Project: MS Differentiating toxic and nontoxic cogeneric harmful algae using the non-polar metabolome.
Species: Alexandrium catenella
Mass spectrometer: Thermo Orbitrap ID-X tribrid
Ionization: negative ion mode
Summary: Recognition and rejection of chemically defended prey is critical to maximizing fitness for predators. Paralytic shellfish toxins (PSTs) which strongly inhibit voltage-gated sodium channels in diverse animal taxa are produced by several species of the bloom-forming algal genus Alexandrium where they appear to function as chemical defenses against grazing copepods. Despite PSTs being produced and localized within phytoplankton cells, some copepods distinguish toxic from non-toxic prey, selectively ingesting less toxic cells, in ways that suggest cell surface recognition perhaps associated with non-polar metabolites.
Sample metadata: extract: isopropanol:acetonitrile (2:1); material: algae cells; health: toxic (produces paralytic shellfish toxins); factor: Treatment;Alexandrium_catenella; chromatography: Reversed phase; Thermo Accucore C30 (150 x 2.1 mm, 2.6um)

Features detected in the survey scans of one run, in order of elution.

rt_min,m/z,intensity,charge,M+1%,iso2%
6.11,919.631,2.1e5,1,57,-
6.11,433.012,1.2e5,-,-,-
6.11,973.681,1.1e5,-,-,-
6.11,935.618,1.0e5,-,-,-
6.11,194.989,1.0e5,-,-,-
6.11,254.987,9.9e4,-,-,-
6.11,248.961,2.9e5,-,-,-
6.11,345.104,1.8e5,-,-,-
6.11,204.989,1.4e5,-,-,-
6.11,417.017,9.1e4,-,-,-
6.12,719.547,4.4e5,1,56,-
6.12,602.528,3.2e5,1,36,32
6.12,391.001,1.6e5,-,-,-
6.13,465.018,1.3e5,-,-,-
6.13,629.547,1.2e5,-,-,-
6.13,797.630,1.2e5,1,43,-
6.13,681.512,1.0e5,1,59,-
6.13,320.998,9.6e4,-,-,-
6.14,677.545,2.3e5,-,-,-
6.14,1018.513,1.6e5,-,-,-
6.14,900.669,9.7e4,-,-,-
6.15,1579.133,2.8e5,1,103,52
6.15,1241.794,1.8e5,1,97,39
6.15,1312.941,1.2e5,1,109,42
6.15,749.499,1.1e5,-,-,-
6.15,1660.105,9.5e4,1,103,-
6.16,723.535,3.4e5,1,48,-
6.16,1143.571,1.4e5,-,-,-
6.16,1059.624,1.4e5,-,-,-
6.16,1499.867,1.3e5,1,134,-
6.16,1332.851,1.1e5,-,-,-
6.16,1259.750,9.9e4,-,-,-
6.17,1019.515,1.2e5,-,-,-
6.17,1912.219,9.4e4,1,177,-
6.18,945.647,4.8e5,1,67,-
6.18,1147.547,2.7e5,1,80,29
6.18,1161.562,1.8e5,1,74,-
6.18,1962.151,1.7e5,1,121,-
6.18,505.011,1.6e5,-,-,-
6.18,1066.577,1.6e5,1,84,-
